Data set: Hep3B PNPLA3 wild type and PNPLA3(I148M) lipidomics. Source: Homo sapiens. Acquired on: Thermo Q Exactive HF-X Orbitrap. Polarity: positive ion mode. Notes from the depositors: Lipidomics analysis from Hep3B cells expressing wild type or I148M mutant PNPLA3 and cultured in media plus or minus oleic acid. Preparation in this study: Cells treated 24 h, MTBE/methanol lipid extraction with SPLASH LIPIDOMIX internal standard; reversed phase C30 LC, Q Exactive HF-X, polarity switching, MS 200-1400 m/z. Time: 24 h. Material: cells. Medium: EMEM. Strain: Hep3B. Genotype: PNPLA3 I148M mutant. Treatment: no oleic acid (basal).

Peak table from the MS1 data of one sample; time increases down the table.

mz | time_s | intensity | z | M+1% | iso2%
723.5106 | 1187 | 7.6e5 | - | - | -
891.6827 | 1188 | 4.3e6 | 1 | 57 | -
853.7172 | 1188 | 3.1e6 | 1 | 52 | -
1250.1352 | 1188 | 3.0e6 | 1 | 107 | -
1267.1604 | 1188 | 2.6e6 | 1 | 85 | -
597.4866 | 1188 | 2.6e6 | 1 | 53 | -
985.8797 | 1188 | 2.5e6 | - | - | -
964.9090 | 1188 | 1.4e6 | - | - | -
664.4565 | 1188 | 1.3e6 | - | - | -
1680.4279 | 1188 | 1.2e6 | 1 | 105 | -
730.6610 | 1188 | 1.1e6 | - | - | -
969.8330 | 1188 | 8.4e5 | - | - | -
927.7846 | 1189 | 2.2e6 | - | - | -
672.5255 | 1189 | 8.0e5 | - | - | -
408.3680 | 1189 | 7.1e5 | - | - | -
537.5350 | 1189 | 6.7e5 | - | - | -
867.6833 | 1190 | 4.1e6 | 1 | 69 | 34
1003.7720 | 1190 | 1.6e6 | - | - | -
1461.0505 | 1190 | 7.7e5 | - | - | -
852.7559 | 1190 | 7.0e5 | - | - | -
788.6805 | 1191 | 1.4e6 | - | - | -
717.6135 | 1191 | 1.0e6 | - | - | -
627.5350 | 1191 | 9.8e5 | - | - | -
565.5661 | 1191 | 9.0e5 | - | - | -
227.0700 | 1191 | 7.2e5 | - | - | -
1028.9159 | 1191 | 7.1e5 | - | - | -
615.4872 | 1191 | 6.7e5 | - | - | -
761.5864 | 1191 | 9.0e5 | - | - | -
746.5616 | 1191 | 8.9e5 | - | - | -
246.2426 | 1191 | 6.7e5 | - | - | -
893.6984 | 1192 | 3.7e6 | 1 | 59 | 29
889.7254 | 1192 | 2.2e6 | 1 | 66 | -
914.8151 | 1192 | 1.5e6 | - | - | -
915.7396 | 1192 | 1.4e6 | 1 | 67 | -
707.6054 | 1192 | 1.2e6 | - | - | -
863.7077 | 1192 | 1.1e6 | - | - | -
313.1430 | 1192 | 5.7e5 | - | - | -
928.7950 | 1193 | 4.1e6 | 1 | 60 | 26
960.8013 | 1193 | 1.7e6 | - | - | -
874.7272 | 1193 | 1.2e6 | - | - | -
829.7277 | 1193 | 1.1e6 | - | - | -
955.8145 | 1193 | 1.0e6 | - | - | -
747.6623 | 1193 | 8.8e5 | - | - | -
900.7392 | 1193 | 8.4e5 | - | - | -
1027.9098 | 1193 | 7.4e5 | - | - | -
953.7562 | 1194 | 5.7e6 | 1 | 60 | -
1449.0516 | 1194 | 3.2e6 | 1 | 66 | -
599.5030 | 1194 | 2.7e6 | 1 | 42 | -
1004.8275 | 1194 | 1.9e6 | - | - | -
1728.5049 | 1194 | 1.9e6 | 1 | 58 | -
234.0970 | 1194 | 9.1e5 | - | - | -
504.0405 | 1194 | 7.1e5 | - | - | -
204.0977 | 1194 | 5.6e5 | - | - | -
1423.0363 | 1195 | 6.4e6 | 1 | 75 | -
865.7244 | 1195 | 4.6e6 | - | - | -
890.7780 | 1195 | 4.4e6 | 1 | 75 | -
589.5185 | 1195 | 3.9e6 | 1 | 54 | -
603.5340 | 1195 | 2.3e6 | - | - | -
969.7298 | 1195 | 2.3e6 | - | - | -
855.7410 | 1195 | 1.1e6 | 1 | 70 | -
701.5824 | 1195 | 9.7e5 | - | - | -
943.7145 | 1196 | 5.9e6 | 1 | 73 | -
855.6833 | 1196 | 3.0e6 | 1 | 59 | 26
964.8297 | 1196 | 2.7e6 | - | - | -
687.6306 | 1196 | 2.5e6 | - | - | -
1765.5204 | 1196 | 1.7e6 | 1 | 126 | -
1678.4929 | 1196 | 1.7e6 | 1 | 92 | -
841.8469 | 1196 | 1.2e6 | - | - | -
1612.4464 | 1196 | 1.2e6 | - | - | -
302.7923 | 1196 | 1.1e6 | - | - | -
978.8102 | 1197 | 6.4e6 | 1 | 67 | -
1739.5079 | 1197 | 5.7e6 | 1 | 101 | 77
578.5217 | 1197 | 4.8e6 | - | - | -
1652.4770 | 1197 | 4.3e6 | 1 | 59 | -
864.7632 | 1197 | 4.0e6 | 1 | 63 | -
815.7830 | 1197 | 3.2e6 | 1 | 58 | -
1827.5368 | 1197 | 3.1e6 | 1 | 164 | -
931.0342 | 1197 | 2.2e6 | 1 | 53 | -
914.6464 | 1197 | 2.1e6 | - | - | -
649.5187 | 1197 | 1.8e6 | - | - | -
915.6363 | 1197 | 1.5e6 | - | - | -
1719.4509 | 1197 | 1.5e6 | 1 | 92 | -
1407.0122 | 1197 | 1.3e6 | - | - | -
906.7609 | 1197 | 1.3e6 | - | - | -
230.6982 | 1197 | 1.2e6 | - | - | -
815.5014 | 1197 | 1.1e6 | - | - | -
802.0561 | 1197 | 1.1e6 | - | - | -
230.6919 | 1197 | 1.1e6 | - | - | -
713.6549 | 1197 | 8.7e5 | - | - | -
669.6251 | 1197 | 8.7e5 | - | - | -
230.9433 | 1197 | 8.4e5 | - | - | -
561.4871 | 1198 | 4.9e6 | 1 | 38 | -
1625.4594 | 1198 | 4.5e6 | 1 | 136 | 63
1599.4447 | 1198 | 3.8e6 | 1 | 109 | -
1663.4730 | 1198 | 3.1e6 | 1 | 105 | 70
1801.5221 | 1198 | 3.0e6 | 1 | 168 | -
829.6679 | 1198 | 2.9e6 | 1 | 48 | -
1637.4607 | 1198 | 2.4e6 | 1 | 99 | 59
1425.0425 | 1198 | 2.4e6 | 1 | 33 | -
1751.5069 | 1198 | 2.0e6 | 1 | 149 | -
